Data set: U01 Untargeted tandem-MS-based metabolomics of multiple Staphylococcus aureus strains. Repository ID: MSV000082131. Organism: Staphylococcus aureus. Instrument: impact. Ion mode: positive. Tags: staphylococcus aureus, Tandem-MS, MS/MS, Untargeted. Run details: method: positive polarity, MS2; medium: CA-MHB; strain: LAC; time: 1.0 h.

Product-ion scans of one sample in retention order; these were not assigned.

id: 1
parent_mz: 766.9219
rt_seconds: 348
mz: [584.3270, 583.3224, 508.2754, 455.2636, 409.2071, 381.2112, 344.1793, 310.1367, 227.1007, 169.1318]
rel: [31, 76, 91, 30, 100, 52, 88, 39, 38, 47]

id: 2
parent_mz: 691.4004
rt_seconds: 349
mz: [584.3247, 583.3206, 472.2902, 455.2634, 344.1806, 342.1777, 245.1241, 227.1005, 217.1302, 199.1056]
rel: [33, 100, 30, 48, 93, 55, 30, 61, 33, 45]

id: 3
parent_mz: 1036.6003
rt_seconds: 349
mz: [927.4991, 926.5003, 751.4429, 584.3267, 583.3228, 455.2628, 345.1831, 344.1803, 229.1161, 227.1008]
rel: [16, 31, 8, 10, 25, 8, 21, 100, 8, 22]

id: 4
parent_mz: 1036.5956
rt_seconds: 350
mz: [927.5000, 926.4977, 751.4338, 584.3254, 583.3204, 455.2599, 345.1823, 344.1788, 227.1010, 199.1053]
rel: [20, 31, 7, 11, 24, 9, 19, 100, 25, 9]

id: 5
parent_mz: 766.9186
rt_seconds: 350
mz: [583.3207, 508.2727, 455.2612, 409.2026, 381.2057, 344.1776, 342.1765, 310.1388, 227.0989, 197.1260]
rel: [75, 69, 36, 87, 49, 100, 35, 34, 33, 32]

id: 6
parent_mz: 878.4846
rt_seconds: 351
mz: [653.3585, 638.3504, 583.3242, 453.2473, 344.1811, 340.1595, 245.1166, 227.1018, 226.1178, 199.1064]
rel: [29, 18, 55, 25, 100, 24, 25, 38, 22, 22]

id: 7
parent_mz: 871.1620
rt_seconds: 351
mz: [653.3597, 638.3499, 584.3241, 583.3248, 455.2604, 345.1839, 344.1798, 340.1588, 227.1007, 199.1069]
rel: [26, 18, 20, 53, 20, 18, 100, 19, 35, 19]

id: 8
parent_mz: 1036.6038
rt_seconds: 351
mz: [927.5027, 926.5012, 751.4345, 584.3248, 583.3231, 455.2682, 345.1820, 344.1806, 227.1005, 199.1069]
rel: [16, 26, 8, 9, 33, 9, 16, 100, 26, 9]

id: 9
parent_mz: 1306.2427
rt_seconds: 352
mz: [928.4996, 927.4998, 926.5006, 654.3600, 653.3630, 583.3240, 472.2375, 345.1841, 344.1803, 227.1038]
rel: [15, 47, 96, 13, 37, 38, 13, 12, 100, 22]

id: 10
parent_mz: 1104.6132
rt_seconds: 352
mz: [1084.5542, 1083.5514, 991.0450, 990.5428, 927.5041, 926.5001, 583.3234, 345.1829, 344.1798, 227.1004]
rel: [41, 20, 26, 22, 22, 37, 30, 24, 100, 15]

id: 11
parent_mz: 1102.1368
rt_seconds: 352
mz: [1085.5566, 1084.5533, 1083.5505, 926.5004, 594.3239, 583.3223, 365.2147, 344.1798, 337.2199, 227.0989]
rel: [19, 67, 100, 23, 23, 18, 22, 71, 14, 16]

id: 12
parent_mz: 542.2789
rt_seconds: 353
mz: [447.2214, 337.2207, 312.1483, 284.1619, 229.1538, 217.1353, 213.0865, 183.1478, 155.0796, 136.0724]
rel: [37, 58, 41, 64, 40, 53, 100, 60, 39, 83]

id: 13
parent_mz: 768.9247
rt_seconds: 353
mz: [584.3253, 583.3257, 427.2707, 409.2086, 344.1798, 342.1811, 245.1126, 229.1520, 228.1339, 227.0999]
rel: [17, 39, 18, 17, 27, 19, 100, 17, 21, 18]

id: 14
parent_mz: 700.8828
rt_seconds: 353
mz: [583.3221, 383.2256, 344.1848, 286.1816, 245.1219, 229.1534, 227.0985, 211.1447, 155.0827, 127.0836]
rel: [20, 38, 16, 16, 27, 100, 18, 22, 34, 20]

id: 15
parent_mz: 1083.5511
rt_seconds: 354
mz: [1083.5641, 1056.5552, 1055.5647, 839.4387, 719.3436, 609.3412, 475.2266, 365.2196, 344.1830, 337.2217]
rel: [100, 8, 10, 9, 12, 10, 6, 10, 10, 10]

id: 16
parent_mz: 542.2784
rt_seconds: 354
mz: [475.2150, 447.2214, 337.2200, 312.1512, 233.1365, 229.1526, 217.1298, 213.0867, 183.1481, 136.0728]
rel: [47, 42, 60, 78, 43, 42, 62, 100, 61, 65]

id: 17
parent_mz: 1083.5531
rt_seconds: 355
mz: [1083.5570, 1055.5629, 720.3442, 719.3450, 676.3689, 609.3345, 475.2167, 365.2165, 344.1808, 337.2202]
rel: [100, 8, 7, 9, 8, 14, 6, 10, 13, 12]

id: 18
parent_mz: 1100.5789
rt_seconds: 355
mz: [1085.5577, 1084.5574, 1083.5544, 926.4973, 719.3352, 609.3402, 583.3255, 365.2203, 344.1797, 227.1015]
rel: [21, 55, 100, 8, 7, 9, 9, 12, 34, 11]

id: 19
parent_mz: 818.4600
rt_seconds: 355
mz: [710.4243, 611.3566, 583.3239, 455.2616, 345.1831, 344.1794, 342.1771, 245.1237, 229.1532, 227.1017]
rel: [28, 17, 36, 21, 26, 100, 18, 19, 20, 47]

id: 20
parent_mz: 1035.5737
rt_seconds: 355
mz: [1033.6179, 1032.6072, 848.4565, 828.4329, 827.4280, 638.3514, 584.3259, 583.3224, 344.1823, 245.1114]
rel: [12, 20, 13, 18, 36, 20, 19, 49, 23, 100]

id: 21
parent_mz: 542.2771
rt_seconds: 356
mz: [475.2213, 337.2219, 312.1536, 245.1279, 217.1315, 213.0865, 183.1443, 155.0771, 136.0732, 110.0681]
rel: [35, 51, 65, 53, 50, 100, 74, 47, 48, 33]

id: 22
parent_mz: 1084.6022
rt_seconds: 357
mz: [1032.6116, 927.4960, 926.4943, 638.3483, 609.3386, 583.3211, 365.2159, 345.1842, 344.1788, 227.1007]
rel: [23, 23, 38, 25, 17, 34, 19, 13, 100, 28]

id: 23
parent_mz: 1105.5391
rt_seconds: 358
mz: [1105.5376, 1086.5619, 1085.5612, 1084.5538, 926.4962, 583.3282, 409.2429, 345.1833, 344.1827, 229.1542]
rel: [100, 2, 9, 9, 2, 2, 2, 2, 7, 3]

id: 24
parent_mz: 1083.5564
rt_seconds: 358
mz: [1083.5504, 1055.5620, 1032.6060, 926.5002, 609.3397, 583.3245, 365.2188, 344.1798, 337.2213, 227.1026]
rel: [100, 9, 9, 16, 10, 18, 16, 46, 12, 10]

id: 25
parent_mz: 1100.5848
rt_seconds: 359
mz: [1085.5626, 1084.5574, 1083.5546, 839.4330, 609.3342, 583.3251, 577.2952, 365.2169, 344.1801, 229.1499]
rel: [26, 56, 100, 9, 11, 8, 9, 14, 7, 11]

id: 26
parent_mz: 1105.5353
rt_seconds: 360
mz: [1105.5375, 1103.5774, 1103.5256, 1103.4171, 1102.5533, 583.3062, 456.3461, 383.2249, 344.1785, 229.1511]
rel: [100, 7, 7, 7, 8, 8, 7, 7, 11, 12]

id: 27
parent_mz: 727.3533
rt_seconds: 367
mz: [499.2079, 403.1549, 402.1541, 375.1640, 374.1586, 326.2049, 307.0834, 211.1427, 183.1479, 116.0698]
rel: [8, 13, 49, 22, 100, 25, 8, 47, 36, 8]

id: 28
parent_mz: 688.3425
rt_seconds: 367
mz: [460.1969, 364.1505, 363.1429, 336.1502, 335.1502, 326.2062, 268.0707, 229.1535, 211.1418, 183.1469]
rel: [14, 20, 65, 22, 100, 25, 24, 13, 71, 60]

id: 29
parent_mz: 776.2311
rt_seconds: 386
mz: [429.0886, 371.0975, 359.0297, 356.0720, 355.0672, 341.0148, 299.0604, 281.0487, 225.0454, 223.0631]
rel: [22, 33, 29, 26, 100, 22, 41, 34, 20, 30]

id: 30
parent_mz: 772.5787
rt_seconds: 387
mz: [580.5433, 429.0836, 371.0988, 359.0243, 355.0683, 341.0126, 299.0607, 285.0085, 223.0612, 157.1202]
rel: [14, 25, 27, 24, 100, 23, 48, 19, 14, 36]

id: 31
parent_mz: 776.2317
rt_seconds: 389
mz: [429.0861, 371.1010, 359.0262, 356.0682, 355.0677, 341.0146, 299.0605, 285.0120, 281.0512, 223.0617]
rel: [20, 32, 33, 32, 100, 15, 32, 18, 21, 31]

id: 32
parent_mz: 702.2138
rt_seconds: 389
mz: [429.0872, 359.0266, 356.0674, 355.0687, 341.0175, 299.0609, 285.0083, 281.0488, 225.0417, 223.0621]
rel: [27, 35, 32, 100, 19, 42, 30, 22, 19, 39]

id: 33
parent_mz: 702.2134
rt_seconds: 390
mz: [429.0875, 371.0977, 359.0261, 356.0706, 355.0684, 341.0164, 299.0598, 285.0098, 225.0423, 223.0625]
rel: [27, 23, 32, 38, 100, 21, 44, 31, 18, 47]

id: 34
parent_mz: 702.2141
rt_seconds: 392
mz: [359.0302, 357.0619, 356.0709, 355.0675, 341.0087, 299.0607, 285.0093, 281.0492, 225.0423, 223.0637]
rel: [32, 20, 34, 100, 21, 55, 24, 23, 19, 72]

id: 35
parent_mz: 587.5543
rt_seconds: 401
mz: [587.5468, 584.4896, 584.4171, 477.1359, 473.3581, 393.0909, 189.0999, 184.8851, 101.0215]
rel: [100, 3, 3, 3, 3, 4, 3, 4, 4]

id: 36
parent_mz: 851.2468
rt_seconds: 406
mz: [445.1225, 429.0857, 371.0994, 359.0231, 357.0646, 356.0652, 355.0678, 300.0577, 299.0550, 281.0539]
rel: [13, 24, 41, 19, 13, 30, 100, 13, 24, 17]

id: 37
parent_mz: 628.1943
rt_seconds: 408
mz: [371.1018, 359.0273, 356.0711, 355.0695, 299.0610, 285.0092, 281.0512, 266.9980, 225.0421, 223.0621]
rel: [19, 25, 41, 100, 51, 35, 25, 25, 26, 51]

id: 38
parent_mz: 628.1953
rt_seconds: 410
mz: [371.0986, 357.0705, 356.0670, 355.0682, 341.0167, 299.0612, 285.0096, 266.9959, 225.0426, 223.0606]
rel: [15, 18, 38, 100, 19, 51, 33, 18, 37, 56]

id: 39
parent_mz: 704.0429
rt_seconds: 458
mz: [645.0035, 644.2171, 644.0122, 602.0100, 561.8542, 378.8911, 370.0124, 345.1792, 220.9350, 84.9126]
rel: [19, 8, 100, 8, 6, 6, 6, 5, 6, 6]

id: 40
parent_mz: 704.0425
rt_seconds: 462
mz: [646.0073, 645.0172, 644.0081, 623.0563, 602.0608, 602.0225, 503.2747, 457.2285, 319.1011, 281.8372]
rel: [7, 14, 100, 8, 7, 11, 7, 7, 7, 7]

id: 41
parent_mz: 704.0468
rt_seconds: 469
mz: [646.0058, 645.0106, 644.0049, 622.0403, 602.0156, 480.7661, 388.8108, 333.0061, 321.9457, 80.9435]
rel: [5, 20, 100, 6, 15, 5, 8, 5, 5, 5]

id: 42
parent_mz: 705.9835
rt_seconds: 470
mz: [705.9881, 645.0095, 644.0128, 622.0379, 611.5496, 602.0202, 480.7339, 151.0405, 84.9561, 84.0788]
rel: [37, 17, 100, 8, 6, 10, 6, 6, 6, 7]

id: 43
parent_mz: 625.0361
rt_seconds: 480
mz: [623.0315, 622.0288, 558.0174, 541.0102, 540.0052, 477.9883, 475.9937, 455.9866, 415.9715, 393.9694]
rel: [29, 100, 4, 2, 12, 5, 3, 2, 2, 2]

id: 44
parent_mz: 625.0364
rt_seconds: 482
mz: [623.0325, 622.0290, 558.0152, 541.0085, 540.0052, 477.9890, 475.9917, 455.9876, 393.9686]
rel: [28, 100, 4, 3, 12, 5, 2, 2, 3]

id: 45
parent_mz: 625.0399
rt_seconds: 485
mz: [623.0312, 622.0284, 558.0161, 541.0090, 540.0064, 477.9910, 475.9928, 455.9873, 415.9713, 393.9705]
rel: [28, 100, 4, 2, 12, 4, 2, 2, 2, 3]

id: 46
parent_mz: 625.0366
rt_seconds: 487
mz: [623.0313, 622.0275, 558.0182, 541.0063, 540.0057, 477.9893, 475.9933, 455.9881, 413.9749, 393.9698]
rel: [30, 100, 4, 4, 12, 5, 3, 3, 2, 4]

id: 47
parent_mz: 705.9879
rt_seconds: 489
mz: [705.9800, 685.9748, 645.0157, 644.0955, 644.0103, 643.9412, 622.0365, 602.0170, 422.2349, 277.0356]
rel: [34, 9, 26, 5, 100, 7, 8, 11, 6, 6]

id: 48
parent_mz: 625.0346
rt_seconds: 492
mz: [623.0297, 622.0285, 558.0159, 541.0087, 540.0042, 477.9898, 475.9943, 455.9879, 393.9692]
rel: [28, 100, 4, 2, 12, 5, 2, 3, 3]

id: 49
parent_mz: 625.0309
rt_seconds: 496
mz: [623.0327, 622.0291, 558.0146, 541.0072, 540.0076, 477.9887, 475.9928, 455.9877, 413.9755, 393.9693]
rel: [28, 100, 4, 3, 12, 4, 3, 3, 2, 2]

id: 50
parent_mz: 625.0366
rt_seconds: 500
mz: [623.0310, 622.0285, 558.0183, 541.0114, 540.0072, 477.9895, 475.9935, 455.9839, 393.9691]
rel: [28, 100, 4, 3, 12, 6, 2, 2, 3]

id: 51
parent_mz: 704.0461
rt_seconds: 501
mz: [685.9739, 658.9471, 645.0137, 644.0134, 602.0358, 507.8940, 426.1690, 82.9404]
rel: [6, 5, 25, 100, 10, 5, 5, 5]

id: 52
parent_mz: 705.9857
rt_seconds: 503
mz: [705.9754, 645.0182, 644.0121, 622.0316, 621.9684, 602.0437, 601.8671, 563.5303, 535.9511, 427.9974]
rel: [30, 7, 100, 9, 5, 17, 5, 6, 7, 5]

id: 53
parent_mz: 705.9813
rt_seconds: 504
mz: [705.9804, 645.0128, 644.1920, 644.0109, 623.0288, 622.0139, 602.0306, 245.9666, 120.0797, 84.9598]
rel: [28, 15, 5, 100, 5, 7, 20, 8, 4, 6]

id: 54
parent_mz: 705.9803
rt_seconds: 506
mz: [705.9813, 645.0205, 644.0125, 622.0245, 584.8594, 504.9482, 416.9208, 386.0373, 354.0274, 112.9768]
rel: [38, 18, 100, 7, 6, 5, 5, 5, 5, 5]

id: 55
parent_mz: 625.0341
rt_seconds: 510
mz: [623.0320, 622.0286, 558.0148, 541.0103, 540.0052, 477.9886, 475.9940, 455.9877, 393.9695, 331.9544]
rel: [28, 100, 4, 3, 12, 6, 3, 3, 2, 2]

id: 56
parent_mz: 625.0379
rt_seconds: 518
mz: [623.0307, 622.0287, 558.0147, 541.0095, 540.0056, 477.9883, 475.9947, 455.9868, 393.9701]
rel: [31, 100, 5, 3, 14, 5, 3, 3, 3]

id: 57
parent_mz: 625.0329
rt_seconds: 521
mz: [623.0320, 622.0287, 558.0148, 541.0072, 540.0067, 477.9897, 475.9930, 455.9846, 393.9712]
rel: [30, 100, 4, 3, 12, 5, 3, 2, 3]

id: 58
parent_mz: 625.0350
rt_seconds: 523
mz: [623.0324, 622.0292, 558.0197, 541.0130, 540.0054, 477.9879, 475.9924, 455.9858, 415.9721, 393.9706]
rel: [30, 100, 4, 3, 13, 5, 3, 3, 2, 3]

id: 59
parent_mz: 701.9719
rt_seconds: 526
mz: [659.7653, 646.0241, 645.0021, 644.0057, 557.0225, 440.7761, 295.9615]
rel: [6, 5, 13, 100, 5, 5, 7]

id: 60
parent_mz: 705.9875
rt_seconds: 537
mz: [705.9823, 657.9779, 645.0084, 644.0098, 643.8971, 622.0203, 602.0223, 294.9680, 90.9812, 84.0781]
rel: [38, 7, 28, 100, 12, 12, 18, 7, 6, 8]

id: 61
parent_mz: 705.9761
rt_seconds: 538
mz: [705.9750, 685.9824, 657.9738, 646.0092, 645.0176, 644.0079, 622.0318, 602.0231, 498.0423, 83.9845]
rel: [33, 7, 7, 7, 22, 100, 9, 13, 7, 5]

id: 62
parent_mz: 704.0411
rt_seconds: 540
mz: [686.9694, 645.0148, 644.0099, 602.0874, 602.0248, 509.0474, 471.9033, 414.8529]
rel: [6, 15, 100, 5, 11, 5, 6, 5]
